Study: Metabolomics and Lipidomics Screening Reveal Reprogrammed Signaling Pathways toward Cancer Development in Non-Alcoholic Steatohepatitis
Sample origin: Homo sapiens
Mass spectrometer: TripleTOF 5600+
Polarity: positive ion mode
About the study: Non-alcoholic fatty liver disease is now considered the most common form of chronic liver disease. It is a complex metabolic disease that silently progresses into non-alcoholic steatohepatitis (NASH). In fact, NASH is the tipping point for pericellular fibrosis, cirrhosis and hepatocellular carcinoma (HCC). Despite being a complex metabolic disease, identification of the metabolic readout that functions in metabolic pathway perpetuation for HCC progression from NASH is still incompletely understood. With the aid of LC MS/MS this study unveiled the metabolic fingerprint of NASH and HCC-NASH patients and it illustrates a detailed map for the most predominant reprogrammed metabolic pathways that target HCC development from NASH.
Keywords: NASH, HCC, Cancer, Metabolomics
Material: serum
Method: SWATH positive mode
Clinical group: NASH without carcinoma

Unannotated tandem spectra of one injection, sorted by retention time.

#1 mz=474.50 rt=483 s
Product m/z & Relative intensity \\
89.0605 & 206 \\
133.0872 & 430 \\
177.1133 & 273 \\
221.1393 & 82 \\
415.2532 & 75 \\
453.2099 & 84 \\
455.2482 & 94 \\
459.2798 & 1000 \\
460.2853 & 429 \\
461.2873 & 112 \\

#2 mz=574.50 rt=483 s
Product m/z & Relative intensity \\
89.0608 & 74 \\
133.0873 & 150 \\
543.3040 & 1000 \\
544.3099 & 385 \\
545.3079 & 100 \\
560.3305 & 765 \\
561.3351 & 406 \\
562.3363 & 124 \\
565.2870 & 397 \\
566.2906 & 141 \\

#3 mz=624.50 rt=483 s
Product m/z & Relative intensity \\
445.2522 & 289 \\
587.3334 & 270 \\
588.3715 & 275 \\
603.7958 & 645 \\
604.3347 & 1000 \\
605.3514 & 507 \\
610.3565 & 539 \\
614.7853 & 379 \\
615.2925 & 308 \\
616.3455 & 280 \\

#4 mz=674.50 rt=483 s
Product m/z & Relative intensity \\
641.8964 & 1000 \\
642.3996 & 915 \\
642.8976 & 517 \\
645.3342 & 875 \\
649.9010 & 620 \\
650.3951 & 730 \\
650.8974 & 504 \\
652.8832 & 452 \\
660.8835 & 441 \\
661.3768 & 576 \\

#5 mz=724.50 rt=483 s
Product m/z & Relative intensity \\
389.1336 & 217 \\
445.2554 & 508 \\
561.1833 & 201 \\
574.2979 & 527 \\
575.3005 & 155 \\
645.3354 & 1000 \\
646.3387 & 418 \\
690.2407 & 170 \\
697.4355 & 149 \\
708.2473 & 217 \\

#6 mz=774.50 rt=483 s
Product m/z & Relative intensity \\
752.3102 & 469 \\
752.8097 & 1000 \\
753.3135 & 253 \\
753.8152 & 116 \\
755.3174 & 91 \\
755.8181 & 87 \\
763.3035 & 120 \\
763.8018 & 111 \\
768.8510 & 100 \\
771.2927 & 95 \\

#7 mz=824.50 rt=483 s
Product m/z & Relative intensity \\
645.3313 & 126 \\
759.8434 & 83 \\
760.3458 & 83 \\
808.8353 & 635 \\
809.3379 & 1000 \\
809.8365 & 777 \\
810.3406 & 207 \\
819.8256 & 224 \\
820.3263 & 235 \\
820.8250 & 103 \\

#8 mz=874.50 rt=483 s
Product m/z & Relative intensity \\
850.8117 & 634 \\
853.5026 & 654 \\
857.7875 & 1000 \\
858.2824 & 809 \\
858.7711 & 784 \\
862.4747 & 741 \\
863.5283 & 639 \\
864.4748 & 841 \\
865.4688 & 696 \\
872.0387 & 767 \\

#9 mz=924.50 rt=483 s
Product m/z & Relative intensity \\
903.5439 & 281 \\
905.4976 & 1000 \\
906.4873 & 748 \\
907.4886 & 260 \\
907.5548 & 465 \\
908.5540 & 293 \\
915.5344 & 283 \\
916.0435 & 265 \\
919.5827 & 266 \\
921.5184 & 307 \\

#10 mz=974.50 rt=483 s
Product m/z & Relative intensity \\
733.3366 & 335 \\
733.8413 & 299 \\
951.4006 & 382 \\
953.5295 & 317 \\
959.5502 & 1000 \\
960.5474 & 532 \\
961.5414 & 390 \\
962.5183 & 275 \\
971.5750 & 314 \\
972.5676 & 338 \\

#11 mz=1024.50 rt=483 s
Product m/z & Relative intensity \\
808.8357 & 610 \\
809.3325 & 307 \\
1001.5782 & 183 \\
1003.5233 & 407 \\
1005.5496 & 323 \\
1006.5388 & 223 \\
1013.5572 & 184 \\
1020.5122 & 1000 \\
1021.5087 & 472 \\
1022.5211 & 309 \\

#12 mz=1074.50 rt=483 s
Product m/z & Relative intensity \\
808.8311 & 404 \\
1051.5397 & 501 \\
1054.6017 & 649 \\
1055.6139 & 393 \\
1056.6063 & 671 \\
1057.5891 & 483 \\
1060.6553 & 738 \\
1061.6536 & 584 \\
1070.5989 & 1000 \\
1071.6250 & 376 \\

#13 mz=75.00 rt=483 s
Product m/z & Relative intensity \\
53.0027 & 91 \\
55.0551 & 75 \\
56.0506 & 45 \\
58.0647 & 43 \\
59.0508 & 1000 \\
60.0447 & 118 \\
60.0826 & 82 \\
61.0362 & 158 \\
67.0530 & 49 \\
69.0460 & 111 \\

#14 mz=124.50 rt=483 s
Product m/z & Relative intensity \\
58.0665 & 450 \\
59.0503 & 292 \\
59.0728 & 145 \\
65.0393 & 110 \\
70.0661 & 105 \\
73.0653 & 164 \\
91.0534 & 136 \\
114.0693 & 131 \\
118.0873 & 1000 \\
121.0286 & 139 \\

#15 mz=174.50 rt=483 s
Product m/z & Relative intensity \\
70.0648 & 346 \\
86.0953 & 313 \\
91.0557 & 247 \\
107.0830 & 268 \\
135.0453 & 416 \\
149.0231 & 448 \\
162.1115 & 1000 \\
163.0374 & 242 \\
170.1170 & 286 \\
171.1451 & 227 \\

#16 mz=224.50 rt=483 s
Product m/z & Relative intensity \\
149.0233 & 696 \\
159.0666 & 189 \\
165.0562 & 230 \\
177.0537 & 189 \\
205.1583 & 1000 \\
206.1670 & 204 \\
210.1080 & 179 \\
215.1325 & 234 \\
219.1735 & 331 \\
220.1819 & 238 \\

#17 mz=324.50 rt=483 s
Product m/z & Relative intensity \\
133.0831 & 957 \\
171.1044 & 447 \\
197.9297 & 593 \\
199.1697 & 563 \\
273.1364 & 439 \\
301.1360 & 688 \\
303.1252 & 422 \\
305.1500 & 1000 \\
311.2061 & 448 \\
319.1411 & 513 \\

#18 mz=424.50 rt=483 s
Product m/z & Relative intensity \\
133.0874 & 268 \\
177.1124 & 155 \\
207.0322 & 187 \\
221.0869 & 206 \\
295.1051 & 177 \\
397.2524 & 172 \\
405.7614 & 221 \\
409.1853 & 282 \\
415.2552 & 1000 \\
416.2567 & 215 \\

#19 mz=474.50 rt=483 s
Product m/z & Relative intensity \\
89.0605 & 203 \\
133.0869 & 397 \\
177.1132 & 200 \\
221.1398 & 75 \\
415.2588 & 65 \\
453.2060 & 90 \\
455.2504 & 71 \\
459.2811 & 1000 \\
460.2841 & 413 \\
461.2893 & 81 \\

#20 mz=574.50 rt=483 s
Product m/z & Relative intensity \\
89.0588 & 68 \\
133.0858 & 136 \\
543.3006 & 1000 \\
544.3058 & 380 \\
545.3042 & 109 \\
560.3265 & 776 \\
561.3326 & 367 \\
562.3328 & 124 \\
565.2845 & 367 \\
566.2883 & 121 \\

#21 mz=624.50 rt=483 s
Product m/z & Relative intensity \\
587.3258 & 339 \\
603.7929 & 794 \\
604.3461 & 1000 \\
605.3500 & 586 \\
610.1838 & 363 \\
610.3522 & 587 \\
611.1875 & 253 \\
614.7865 & 313 \\
615.2859 & 304 \\
619.4902 & 244 \\

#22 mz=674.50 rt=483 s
Product m/z & Relative intensity \\
641.8911 & 1000 \\
642.3967 & 999 \\
645.3235 & 976 \\
649.8903 & 629 \\
650.3942 & 954 \\
650.8983 & 554 \\
651.2995 & 528 \\
660.8840 & 553 \\
661.3764 & 758 \\
672.3726 & 512 \\

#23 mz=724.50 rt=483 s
Product m/z & Relative intensity \\
389.1329 & 202 \\
445.2539 & 459 \\
561.1834 & 183 \\
574.2993 & 509 \\
575.3019 & 154 \\
632.3026 & 147 \\
645.3344 & 1000 \\
646.3358 & 386 \\
690.2410 & 149 \\
708.2498 & 204 \\

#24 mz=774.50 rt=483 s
Product m/z & Relative intensity \\
752.3114 & 529 \\
752.8124 & 1000 \\
753.3140 & 423 \\
753.8152 & 136 \\
755.3154 & 111 \\
755.8137 & 80 \\
763.3041 & 143 \\
763.8033 & 126 \\
768.8511 & 118 \\
769.3531 & 126 \\

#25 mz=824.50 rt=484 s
Product m/z & Relative intensity \\
645.3340 & 137 \\
758.4194 & 90 \\
759.8484 & 88 \\
808.8362 & 700 \\
809.3373 & 1000 \\
809.8395 & 530 \\
810.3417 & 145 \\
819.8299 & 236 \\
820.3287 & 189 \\
820.8284 & 104 \\

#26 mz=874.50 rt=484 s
Product m/z & Relative intensity \\
850.8052 & 702 \\
852.5058 & 631 \\
857.7803 & 853 \\
859.3347 & 864 \\
860.0070 & 536 \\
860.4845 & 1000 \\
862.4872 & 725 \\
864.4697 & 727 \\
868.7880 & 738 \\
869.7712 & 558 \\

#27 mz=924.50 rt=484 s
Product m/z & Relative intensity \\
904.5226 & 345 \\
905.4728 & 550 \\
906.4856 & 1000 \\
907.5652 & 702 \\
908.5665 & 421 \\
915.5359 & 449 \\
916.0446 & 367 \\
918.4974 & 361 \\
919.5656 & 425 \\
921.5165 & 318 \\

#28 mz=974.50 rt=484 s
Product m/z & Relative intensity \\
733.3304 & 261 \\
951.4026 & 303 \\
952.0410 & 259 \\
952.3872 & 260 \\
959.5405 & 1000 \\
960.5430 & 656 \\
961.5391 & 555 \\
966.5300 & 286 \\
971.5633 & 431 \\
972.5636 & 343 \\

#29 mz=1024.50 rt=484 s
Product m/z & Relative intensity \\
808.8351 & 445 \\
809.3336 & 456 \\
1001.5554 & 344 \\
1003.5677 & 586 \\
1004.5491 & 388 \\
1005.5221 & 363 \\
1019.6327 & 265 \\
1020.5175 & 1000 \\
1021.5064 & 720 \\
1022.5068 & 266 \\

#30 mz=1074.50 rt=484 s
Product m/z & Relative intensity \\
808.8355 & 245 \\
819.8262 & 234 \\
1054.6069 & 466 \\
1055.6035 & 235 \\
1056.5951 & 752 \\
1058.6007 & 256 \\
1060.6599 & 312 \\
1070.6219 & 1000 \\
1071.6467 & 288 \\
1072.5935 & 344 \\

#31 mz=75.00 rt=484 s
Product m/z & Relative intensity \\
53.0028 & 185 \\
53.9989 & 42 \\
59.0501 & 1000 \\
60.0450 & 52 \\
60.0835 & 37 \\
61.0377 & 234 \\
65.0420 & 54 \\
69.0463 & 140 \\
70.0655 & 68 \\
72.0793 & 37 \\

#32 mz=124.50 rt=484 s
Product m/z & Relative intensity \\
58.0664 & 673 \\
59.0494 & 230 \\
59.0732 & 164 \\
65.0402 & 201 \\
70.0648 & 178 \\
73.0658 & 160 \\
77.0385 & 132 \\
84.0797 & 138 \\
118.0873 & 1000 \\
121.0306 & 248 \\

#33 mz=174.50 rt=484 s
Product m/z & Relative intensity \\
69.0703 & 423 \\
70.0656 & 482 \\
77.0397 & 476 \\
107.0496 & 467 \\
135.0434 & 661 \\
149.0265 & 928 \\
162.1151 & 1000 \\
163.0389 & 404 \\
170.0999 & 565 \\
171.0991 & 414 \\

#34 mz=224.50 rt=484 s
Product m/z & Relative intensity \\
134.0595 & 235 \\
149.0212 & 1000 \\
159.0625 & 328 \\
177.0532 & 239 \\
203.0548 & 260 \\
205.1569 & 754 \\
209.1357 & 219 \\
217.1045 & 224 \\
219.1782 & 425 \\
220.1807 & 326 \\

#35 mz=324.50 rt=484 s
Product m/z & Relative intensity \\
89.0592 & 508 \\
133.0841 & 792 \\
182.0544 & 431 \\
199.1709 & 421 \\
301.1350 & 587 \\
304.1965 & 626 \\
311.2039 & 1000 \\
314.1432 & 492 \\
315.1449 & 424 \\
321.1283 & 496 \\

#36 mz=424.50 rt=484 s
Product m/z & Relative intensity \\
89.0584 & 156 \\
133.0847 & 303 \\
207.0310 & 144 \\
221.0821 & 161 \\
295.0998 & 127 \\
405.7602 & 225 \\
406.2588 & 165 \\
409.1833 & 279 \\
415.2531 & 1000 \\
416.2573 & 298 \\

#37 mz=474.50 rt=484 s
Product m/z & Relative intensity \\
89.0590 & 220 \\
133.0856 & 400 \\
177.1121 & 212 \\
221.1364 & 75 \\
445.2537 & 100 \\
453.2087 & 100 \\
454.2854 & 80 \\
459.2793 & 1000 \\
460.2849 & 387 \\
461.2852 & 111 \\

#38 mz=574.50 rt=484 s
Product m/z & Relative intensity \\
133.0862 & 133 \\
155.0718 & 69 \\
543.3005 & 1000 \\
544.3054 & 363 \\
545.3052 & 103 \\
560.3266 & 825 \\
561.3318 & 441 \\
562.3340 & 153 \\
565.2836 & 423 \\
566.2902 & 125 \\

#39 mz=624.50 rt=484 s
Product m/z & Relative intensity \\
587.3303 & 372 \\
588.3497 & 305 \\
603.7934 & 509 \\
604.3528 & 1000 \\
605.3582 & 461 \\
610.1846 & 371 \\
610.3540 & 502 \\
611.3566 & 263 \\
614.7861 & 253 \\
616.3499 & 275 \\

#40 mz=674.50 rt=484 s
Product m/z & Relative intensity \\
641.8917 & 1000 \\
642.3959 & 924 \\
642.8992 & 426 \\
645.3238 & 714 \\
649.8912 & 787 \\
650.3934 & 946 \\
650.8870 & 723 \\
652.8810 & 773 \\
660.8743 & 686 \\
661.3760 & 516 \\

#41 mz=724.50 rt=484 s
Product m/z & Relative intensity \\
389.1311 & 196 \\
445.2493 & 471 \\
561.1755 & 164 \\
574.2935 & 507 \\
575.2933 & 178 \\
645.3287 & 1000 \\
646.3325 & 370 \\
705.4222 & 205 \\
708.2448 & 205 \\
721.4231 & 151 \\

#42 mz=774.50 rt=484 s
Product m/z & Relative intensity \\
752.3080 & 797 \\
752.8094 & 1000 \\
753.3124 & 329 \\
753.8120 & 174 \\
755.3138 & 196 \\
755.8141 & 137 \\
763.2971 & 220 \\
763.7986 & 224 \\
768.8508 & 182 \\
769.3487 & 173 \\

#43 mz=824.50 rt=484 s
Product m/z & Relative intensity \\
645.3356 & 130 \\
758.4158 & 86 \\
759.8522 & 78 \\
808.8342 & 553 \\
809.3391 & 1000 \\
809.8350 & 758 \\
810.3395 & 135 \\
819.8291 & 219 \\
820.3278 & 179 \\
820.8270 & 78 \\

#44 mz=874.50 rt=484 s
Product m/z & Relative intensity \\
854.4661 & 452 \\
858.2861 & 467 \\
860.5118 & 540 \\
861.4956 & 490 \\
862.4935 & 548 \\
863.5287 & 505 \\
864.0425 & 540 \\
864.4998 & 1000 \\
871.0179 & 448 \\
872.0363 & 551 \\

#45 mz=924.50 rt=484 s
Product m/z & Relative intensity \\
904.5155 & 636 \\
905.4822 & 1000 \\
906.5005 & 867 \\
907.5365 & 951 \\
908.5504 & 559 \\
910.4810 & 438 \\
915.5317 & 561 \\
916.5450 & 476 \\
918.4923 & 492 \\
919.5660 & 502 \\

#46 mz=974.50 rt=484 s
Product m/z & Relative intensity \\
733.3296 & 861 \\
733.8331 & 448 \\
951.4214 & 527 \\
952.3893 & 600 \\
958.5433 & 487 \\
959.5374 & 1000 \\
960.5388 & 566 \\
963.5815 & 495 \\
971.5596 & 688 \\
972.5636 & 578 \\

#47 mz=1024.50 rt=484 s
Product m/z & Relative intensity \\
733.8264 & 255 \\
808.8304 & 541 \\
809.3370 & 352 \\
1001.5699 & 367 \\
1003.5447 & 403 \\
1005.5766 & 233 \\
1014.5884 & 235 \\
1017.5764 & 259 \\
1020.5086 & 1000 \\
1021.5062 & 676 \\

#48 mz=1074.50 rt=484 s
Product m/z & Relative intensity \\
808.8306 & 458 \\
809.3331 & 396 \\
1054.5636 & 500 \\
1054.6287 & 380 \\
1056.6027 & 1000 \\
1057.5974 & 677 \\
1060.6312 & 547 \\
1061.6244 & 405 \\
1070.6224 & 837 \\
1071.6248 & 587 \\

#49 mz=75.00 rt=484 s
Product m/z & Relative intensity \\
53.0027 & 65 \\
53.0408 & 65 \\
53.9979 & 58 \\
59.0508 & 1000 \\
60.0471 & 214 \\
61.0367 & 149 \\
63.9999 & 57 \\
67.0538 & 62 \\
69.0428 & 185 \\
71.0625 & 59 \\

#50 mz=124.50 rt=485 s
Product m/z & Relative intensity \\
55.0533 & 140 \\
58.0650 & 768 \\
59.0483 & 391 \\
59.0724 & 195 \\
65.0383 & 149 \\
70.0650 & 200 \\
72.0808 & 167 \\
73.0630 & 155 \\
91.0540 & 182 \\
118.0858 & 1000 \\

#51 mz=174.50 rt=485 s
Product m/z & Relative intensity \\
70.0662 & 434 \\
130.0865 & 568 \\
135.0434 & 515 \\
135.0882 & 371 \\
149.0228 & 1000 \\
162.1131 & 959 \\
163.0402 & 397 \\
163.1193 & 432 \\
170.1011 & 464 \\
171.1257 & 366 \\

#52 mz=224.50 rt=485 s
Product m/z & Relative intensity \\
111.1162 & 212 \\
134.0603 & 200 \\
149.0235 & 1000 \\
159.0668 & 322 \\
165.0566 & 207 \\
205.1608 & 774 \\
214.0887 & 177 \\
217.1099 & 186 \\
219.1706 & 262 \\
220.1821 & 389 \\

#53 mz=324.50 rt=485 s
Product m/z & Relative intensity \\
85.0278 & 585 \\
89.0597 & 909 \\
112.8982 & 603 \\
133.0900 & 1000 \\
151.0982 & 533 \\
197.9299 & 634 \\
301.1458 & 928 \\
304.2058 & 928 \\
309.1884 & 554 \\
316.1544 & 649 \\

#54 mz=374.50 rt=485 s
Product m/z & Relative intensity \\
133.0867 & 672 \\
149.0225 & 1000 \\
267.0014 & 421 \\
355.0709 & 454 \\
355.2321 & 411 \\
361.1404 & 424 \\
363.1397 & 363 \\
369.2117 & 301 \\
371.1033 & 421 \\
371.2248 & 928 \\

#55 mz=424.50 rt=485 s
Product m/z & Relative intensity \\
86.0592 & 214 \\
89.0585 & 230 \\
133.0858 & 441 \\
177.1139 & 206 \\
207.0303 & 219 \\
221.0830 & 216 \\
409.1851 & 308 \\
410.1250 & 273 \\
415.2543 & 1000 \\
416.2565 & 321 \\

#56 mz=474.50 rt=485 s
Product m/z & Relative intensity \\
89.0588 & 190 \\
133.0850 & 361 \\
177.1125 & 231 \\
341.0181 & 74 \\
445.1207 & 90 \\
453.2077 & 131 \\
454.2860 & 90 \\
459.2811 & 1000 \\
460.2859 & 349 \\
461.2895 & 114 \\

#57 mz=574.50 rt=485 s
Product m/z & Relative intensity \\
89.0587 & 68 \\
133.0858 & 117 \\
543.2990 & 1000 \\
544.3053 & 323 \\
545.3004 & 109 \\
560.3255 & 781 \\
561.3323 & 368 \\
562.3276 & 113 \\
565.2818 & 392 \\
566.2833 & 148 \\

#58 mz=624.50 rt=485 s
Product m/z & Relative intensity \\
574.2965 & 203 \\
587.3295 & 452 \\
588.3430 & 282 \\
603.7925 & 466 \\
604.3531 & 1000 \\
605.3513 & 492 \\
606.3442 & 223 \\
609.3120 & 211 \\
610.1865 & 350 \\
610.3599 & 367 \\

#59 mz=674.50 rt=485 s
Product m/z & Relative intensity \\
641.8978 & 1000 \\
642.3989 & 863 \\
645.3300 & 515 \\
649.8950 & 723 \\
650.3927 & 969 \\
650.8950 & 464 \\
653.3947 & 480 \\
660.8794 & 484 \\
661.3832 & 577 \\
672.3630 & 413 \\

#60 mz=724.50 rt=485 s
Product m/z & Relative intensity \\
389.1292 & 244 \\
445.2507 & 530 \\
561.1805 & 178 \\
574.2936 & 537 \\
645.3305 & 1000 \\
646.3351 & 400 \\
697.4287 & 171 \\
697.9275 & 166 \\
705.4230 & 201 \\
708.2433 & 228 \\

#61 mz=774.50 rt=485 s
Product m/z & Relative intensity \\
752.3116 & 1000 \\
752.8121 & 948 \\
753.3140 & 552 \\
753.4671 & 177 \\
753.8138 & 187 \\
755.3135 & 220 \\
763.3025 & 302 \\
763.8014 & 220 \\
768.8506 & 219 \\
769.3547 & 197 \\

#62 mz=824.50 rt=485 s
Product m/z & Relative intensity \\
574.2979 & 68 \\
645.3309 & 127 \\
760.3443 & 74 \\
808.8342 & 675 \\
809.3366 & 1000 \\
809.8373 & 743 \\
810.3393 & 151 \\
819.8252 & 210 \\
820.3295 & 165 \\
820.8358 & 87 \\

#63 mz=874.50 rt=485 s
Product m/z & Relative intensity \\
857.7827 & 552 \\
858.2885 & 430 \\
860.0152 & 620 \\
860.4980 & 672 \\
862.4913 & 672 \\
863.4916 & 1000 \\
864.0381 & 666 \\
864.4656 & 754 \\
864.5389 & 459 \\
870.9997 & 477 \\

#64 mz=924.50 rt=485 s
Product m/z & Relative intensity \\
904.5195 & 505 \\
905.5422 & 431 \\
906.4845 & 432 \\
907.5580 & 1000 \\
914.5285 & 337 \\
915.5280 & 658 \\
919.4872 & 314 \\
919.5787 & 354 \\
920.5417 & 354 \\
922.5105 & 533 \\

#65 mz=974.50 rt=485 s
Product m/z & Relative intensity \\
733.8450 & 177 \\
951.4116 & 174 \\
957.4943 & 165 \\
959.5541 & 1000 \\
960.5540 & 364 \\
961.1996 & 160 \\
961.5101 & 355 \\
967.1791 & 242 \\
969.5684 & 161 \\
971.5645 & 380 \\

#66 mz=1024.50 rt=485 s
Product m/z & Relative intensity \\
808.8342 & 553 \\
1001.5864 & 447 \\
1003.5231 & 429 \\
1005.5527 & 464 \\
1006.5649 & 366 \\
1017.5515 & 512 \\
1018.5270 & 368 \\
1019.6254 & 476 \\
1020.5308 & 1000 \\
1021.5214 & 680 \\

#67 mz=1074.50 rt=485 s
Product m/z & Relative intensity \\
1054.5901 & 320 \\
1056.5999 & 811 \\
1057.6047 & 320 \\
1058.6101 & 373 \\
1062.5598 & 296 \\
1063.3871 & 297 \\
1068.6158 & 306 \\
1070.6282 & 1000 \\
1071.6558 & 453 \\
1072.6156 & 299 \\

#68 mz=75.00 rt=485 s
Product m/z & Relative intensity \\
53.0023 & 104 \\
53.0398 & 58 \\
55.0534 & 41 \\
58.0663 & 60 \\
59.0503 & 1000 \\
61.0290 & 106 \\
61.0398 & 46 \\
69.0454 & 126 \\
70.0647 & 95 \\
72.0452 & 57 \\

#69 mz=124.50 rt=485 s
Product m/z & Relative intensity \\
58.0645 & 824 \\
59.0486 & 418 \\
59.0721 & 156 \\
65.0386 & 155 \\
70.0645 & 140 \\
73.0657 & 193 \\
77.0385 & 149 \\
84.0802 & 171 \\
118.0863 & 1000 \\
121.0279 & 197 \\

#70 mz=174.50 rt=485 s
Product m/z & Relative intensity \\
70.0648 & 341 \\
84.0803 & 373 \\
84.9585 & 319 \\
86.0962 & 292 \\
133.0647 & 408 \\
135.0440 & 667 \\
135.0889 & 381 \\
149.0225 & 854 \\
159.0709 & 378 \\
162.1104 & 1000 \\

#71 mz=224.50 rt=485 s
Product m/z & Relative intensity \\
111.1171 & 264 \\
149.0226 & 1000 \\
159.0666 & 426 \\
165.0555 & 311 \\
203.0536 & 252 \\
205.1579 & 967 \\
206.1621 & 260 \\
217.1080 & 247 \\
219.1765 & 457 \\
220.1824 & 345 \\

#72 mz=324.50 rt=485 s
Product m/z & Relative intensity \\
133.0863 & 922 \\
197.9267 & 426 \\
201.1264 & 442 \\
283.1711 & 439 \\
289.1147 & 513 \\
301.1364 & 1000 \\
311.2078 & 856 \\
315.1118 & 430 \\
317.1204 & 502 \\
321.1347 & 598 \\

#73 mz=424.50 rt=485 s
Product m/z & Relative intensity \\
89.0596 & 286 \\
133.0857 & 226 \\
177.1103 & 195 \\
207.0315 & 268 \\
295.0990 & 196 \\
405.7582 & 218 \\
409.1826 & 432 \\
410.1238 & 174 \\
415.2492 & 1000 \\
416.2570 & 311 \\

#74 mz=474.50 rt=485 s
Product m/z & Relative intensity \\
89.0591 & 177 \\
133.0859 & 312 \\
177.1124 & 185 \\
445.1226 & 87 \\
453.2053 & 96 \\
454.2857 & 90 \\
455.2540 & 87 \\
459.2788 & 1000 \\
460.2847 & 287 \\
461.2862 & 111 \\

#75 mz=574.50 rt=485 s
Product m/z & Relative intensity \\
89.0587 & 62 \\
133.0847 & 116 \\
543.2996 & 1000 \\
544.3045 & 361 \\
545.3093 & 69 \\
560.3264 & 783 \\
561.3320 & 382 \\
562.3313 & 116 \\
565.2829 & 442 \\
566.2841 & 149 \\

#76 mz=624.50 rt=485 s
Product m/z & Relative intensity \\
587.3292 & 437 \\
588.3336 & 206 \\
603.7925 & 322 \\
604.3524 & 1000 \\
605.3549 & 494 \\
606.3527 & 212 \\
609.3081 & 213 \\
610.1812 & 255 \\
610.3551 & 277 \\
616.3402 & 150 \\

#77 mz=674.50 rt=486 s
Product m/z & Relative intensity \\
641.8932 & 818 \\
642.3959 & 626 \\
649.8912 & 890 \\
650.3904 & 763 \\
653.3652 & 821 \\
660.8842 & 784 \\
661.3782 & 522 \\
669.3093 & 1000 \\
671.8725 & 579 \\
672.3665 & 533 \\

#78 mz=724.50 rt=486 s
Product m/z & Relative intensity \\
389.1321 & 184 \\
445.2538 & 511 \\
561.1785 & 180 \\
574.2973 & 488 \\
645.3325 & 1000 \\
646.3369 & 453 \\
697.4313 & 181 \\
705.4241 & 198 \\
705.9310 & 173 \\
708.2476 & 223 \\

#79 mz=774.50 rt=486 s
Product m/z & Relative intensity \\
752.3139 & 845 \\
752.8149 & 1000 \\
753.3175 & 425 \\
753.4598 & 163 \\
753.8170 & 262 \\
755.3150 & 165 \\
763.3062 & 274 \\
763.8073 & 186 \\
768.8522 & 162 \\
771.2927 & 157 \\

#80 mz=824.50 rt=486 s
Product m/z & Relative intensity \\
645.3297 & 118 \\
758.4109 & 76 \\
759.8414 & 73 \\
808.8310 & 644 \\
809.3323 & 1000 \\
809.8347 & 447 \\
810.3369 & 143 \\
819.8222 & 208 \\
820.3261 & 159 \\
820.8256 & 94 \\

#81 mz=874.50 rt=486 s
Product m/z & Relative intensity \\
860.4921 & 716 \\
861.4969 & 451 \\
863.5209 & 483 \\
864.0340 & 397 \\
864.5233 & 1000 \\
865.0240 & 384 \\
865.5033 & 489 \\
868.7820 & 374 \\
872.0349 & 405 \\
872.5245 & 616 \\

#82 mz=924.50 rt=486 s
Product m/z & Relative intensity \\
902.5237 & 727 \\
903.0121 & 549 \\
903.4999 & 615 \\
906.5077 & 672 \\
907.5649 & 1000 \\
908.5674 & 909 \\
915.0633 & 530 \\
919.5843 & 757 \\
921.5854 & 725 \\
922.5301 & 768 \\

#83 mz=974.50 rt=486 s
Product m/z & Relative intensity \\
733.3376 & 246 \\
950.5406 & 248 \\
951.3966 & 281 \\
959.5557 & 1000 \\
960.5596 & 488 \\
961.1655 & 225 \\
961.5345 & 709 \\
970.5669 & 225 \\
971.5446 & 643 \\
972.5663 & 348 \\

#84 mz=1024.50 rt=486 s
Product m/z & Relative intensity \\
752.3248 & 481 \\
808.8326 & 704 \\
809.3318 & 488 \\
1002.0412 & 518 \\
1002.5590 & 656 \\
1003.5830 & 392 \\
1004.5815 & 732 \\
1015.5549 & 583 \\
1020.5046 & 1000 \\
1021.5233 & 817 \\

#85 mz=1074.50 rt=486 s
Product m/z & Relative intensity \\
809.3441 & 295 \\
1054.5787 & 439 \\
1054.6503 & 262 \\
1056.5977 & 795 \\
1058.5734 & 365 \\
1060.6404 & 310 \\
1062.6506 & 261 \\
1070.6282 & 1000 \\
1071.6245 & 849 \\
1072.6051 & 509 \\

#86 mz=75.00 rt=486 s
Product m/z & Relative intensity \\
53.0026 & 94 \\
53.0362 & 33 \\
58.0299 & 48 \\
59.0507 & 1000 \\
60.0564 & 83 \\
61.0406 & 126 \\
62.0156 & 39 \\
65.0384 & 93 \\
69.0453 & 207 \\
72.0833 & 70 \\

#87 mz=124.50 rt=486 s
Product m/z & Relative intensity \\
58.0647 & 733 \\
59.0483 & 365 \\
59.0708 & 274 \\
65.0382 & 235 \\
72.0797 & 170 \\
73.0633 & 284 \\
84.0771 & 182 \\
109.0742 & 155 \\
118.0872 & 1000 \\
121.0275 & 143 \\

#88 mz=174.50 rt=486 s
Product m/z & Relative intensity \\
73.0658 & 479 \\
84.9600 & 306 \\
135.0445 & 579 \\
136.0429 & 413 \\
149.0238 & 969 \\
157.0910 & 483 \\
160.0972 & 374 \\
162.1133 & 1000 \\
163.0412 & 377 \\
170.0983 & 384 \\

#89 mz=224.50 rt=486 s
Product m/z & Relative intensity \\
134.0598 & 240 \\
145.1030 & 253 \\
149.0241 & 1000 \\
159.0662 & 351 \\
177.1253 & 223 \\
205.1573 & 738 \\
214.0992 & 250 \\
218.0842 & 216 \\
219.1729 & 222 \\
220.1753 & 260 \\

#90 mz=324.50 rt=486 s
Product m/z & Relative intensity \\
89.0609 & 820 \\
98.9859 & 508 \\
112.8957 & 512 \\
133.0901 & 873 \\
177.1142 & 497 \\
197.1283 & 536 \\
197.9258 & 509 \\
301.1337 & 1000 \\
308.1852 & 544 \\
313.2067 & 594 \\

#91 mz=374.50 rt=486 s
Product m/z & Relative intensity \\
89.0585 & 447 \\
133.0848 & 307 \\
149.0234 & 679 \\
347.2151 & 311 \\
355.0701 & 569 \\
355.2262 & 721 \\
365.1516 & 307 \\
369.2072 & 463 \\
371.2258 & 1000 \\
372.2283 & 428 \\

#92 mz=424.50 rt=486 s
Product m/z & Relative intensity \\
89.0602 & 298 \\
133.0868 & 354 \\
207.0346 & 282 \\
221.0866 & 290 \\
405.7606 & 239 \\
409.1838 & 303 \\
410.1222 & 473 \\
415.1674 & 200 \\
415.2552 & 1000 \\
416.2593 & 248 \\

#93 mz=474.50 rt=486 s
Product m/z & Relative intensity \\
89.0592 & 196 \\
133.0849 & 342 \\
177.1118 & 181 \\
341.0150 & 95 \\
445.1189 & 106 \\
453.2101 & 107 \\
454.2849 & 120 \\
459.2806 & 1000 \\
460.2844 & 345 \\
461.2839 & 127 \\

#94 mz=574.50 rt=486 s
Product m/z & Relative intensity \\
89.0587 & 62 \\
133.0852 & 121 \\
543.2988 & 1000 \\
544.3022 & 379 \\
545.3076 & 99 \\
560.3246 & 862 \\
561.3291 & 425 \\
562.3301 & 141 \\
565.2811 & 513 \\
566.2856 & 126 \\

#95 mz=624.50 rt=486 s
Product m/z & Relative intensity \\
355.0666 & 128 \\
587.3267 & 470 \\
588.3402 & 231 \\
603.7911 & 200 \\
604.3521 & 1000 \\
605.3558 & 506 \\
606.3566 & 133 \\
609.3065 & 280 \\
610.1807 & 165 \\
610.3465 & 289 \\

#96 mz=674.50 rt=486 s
Product m/z & Relative intensity \\
641.8925 & 457 \\
642.3975 & 381 \\
649.8934 & 303 \\
650.3922 & 536 \\
650.8916 & 262 \\
660.8788 & 328 \\
661.3821 & 301 \\
669.3166 & 1000 \\
670.3176 & 315 \\
671.3189 & 308 \\

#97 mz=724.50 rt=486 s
Product m/z & Relative intensity \\
445.2506 & 517 \\
574.2956 & 477 \\
645.3314 & 1000 \\
646.3337 & 368 \\
697.4284 & 258 \\
697.9256 & 239 \\
705.4248 & 271 \\
705.9252 & 212 \\
708.2477 & 201 \\
721.4153 & 284 \\

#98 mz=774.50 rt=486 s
Product m/z & Relative intensity \\
752.3084 & 1000 \\
752.8088 & 779 \\
753.3107 & 622 \\
753.8117 & 230 \\
755.3153 & 230 \\
763.3017 & 336 \\
763.8006 & 258 \\
768.8469 & 235 \\
769.3511 & 232 \\
771.3057 & 304 \\

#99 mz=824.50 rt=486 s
Product m/z & Relative intensity \\
645.3296 & 126 \\
759.8478 & 83 \\
808.4924 & 86 \\
808.8333 & 739 \\
809.3357 & 642 \\
809.8345 & 1000 \\
810.3403 & 131 \\
819.8256 & 178 \\
820.3292 & 163 \\
820.8237 & 88 \\

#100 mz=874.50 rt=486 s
Product m/z & Relative intensity \\
851.4877 & 582 \\
852.5115 & 582 \\
855.4652 & 861 \\
858.4795 & 734 \\
860.4991 & 954 \\
863.5258 & 922 \\
864.0266 & 762 \\
864.5293 & 1000 \\
872.0349 & 633 \\
872.5234 & 699 \\
